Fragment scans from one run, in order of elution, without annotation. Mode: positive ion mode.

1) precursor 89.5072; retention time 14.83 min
77.9994 (14), 86.0068 (8), 87.0044 (100), 88.0051 (1)

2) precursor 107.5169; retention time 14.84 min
75.0113 (62), 77.0016 (96), 81.9984 (15), 86.0079 (36), 87.0039 (100), 93.0213 (85), 95.0147 (83), 96.0069 (31), 97.9520 (23), 98.9615 (31)

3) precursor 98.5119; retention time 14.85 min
77.9984 (6), 82.9972 (3), 86.0063 (8), 87.0045 (100), 88.0036 (3), 90.0084 (3), 90.9473 (14), 95.0112 (4), 96.0091 (75), 97.0110 (8)

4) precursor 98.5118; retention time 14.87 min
77.9989 (15), 82.9987 (2), 86.0063 (7), 87.0042 (100), 88.0067 (1), 90.1003 (1), 90.9494 (7), 95.0116 (6), 96.0089 (64), 97.0090 (7)

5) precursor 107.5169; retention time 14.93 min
77.0011 (22), 78.0464 (8), 84.0136 (17), 86.0069 (100), 87.0038 (23), 93.0212 (37), 95.0114 (17), 96.0094 (7), 98.0180 (9), 104.0151 (10)

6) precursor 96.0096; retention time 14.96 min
77.9998 (17), 82.9993 (3), 86.0072 (13), 87.0046 (100), 88.9247 (1), 90.9483 (7), 96.0096 (29)

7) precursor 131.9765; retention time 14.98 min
86.0995 (21), 90.9477 (94), 100.9415 (30), 108.9582 (20), 111.9632 (16), 112.9568 (15), 113.9620 (100), 114.9652 (24), 129.9780 (32), 131.9746 (65)

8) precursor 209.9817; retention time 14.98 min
77.0440 (14), 84.9601 (100), 127.9555 (12), 130.9617 (27), 132.9593 (20), 143.9974 (36), 148.9699 (12), 179.0956 (13), 185.0261 (14), 186.9341 (15)

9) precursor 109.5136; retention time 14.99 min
77.9998 (18), 82.9979 (2), 86.0066 (5), 87.0047 (100), 90.9478 (5), 96.0097 (37), 97.0099 (3), 98.0069 (2), 99.0132 (4), 99.9473 (10)

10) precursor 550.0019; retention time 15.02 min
74.9345 (11), 115.9582 (16), 133.9681 (25), 526.9925 (100), 527.4965 (48), 527.9905 (14), 537.9986 (13), 538.5024 (91), 538.9949 (19), 539.5020 (22)

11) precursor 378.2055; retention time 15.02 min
188.8660 (8), 241.8964 (9), 332.8613 (8), 334.1538 (9), 335.1655 (44), 337.1815 (28), 353.1783 (9), 353.2021 (14), 355.1917 (100), 356.2021 (9)

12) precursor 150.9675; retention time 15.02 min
86.9486 (13), 92.9496 (11), 108.9616 (14), 116.9272 (14), 126.9713 (60), 127.9815 (14), 128.9357 (15), 140.9502 (100), 144.9850 (18), 150.9707 (11)

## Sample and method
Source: Mus musculus
Mass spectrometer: maXis
Sample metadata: health: obese only; strain: C57Bl/6; material: feces; extract: ethanol-water (9:1); time: 6 months; antibiotics: none; method: reverse phase C18, ESI positive, maXis Impact HD; genotype: wild type; treatment: high-fat diet
Dataset: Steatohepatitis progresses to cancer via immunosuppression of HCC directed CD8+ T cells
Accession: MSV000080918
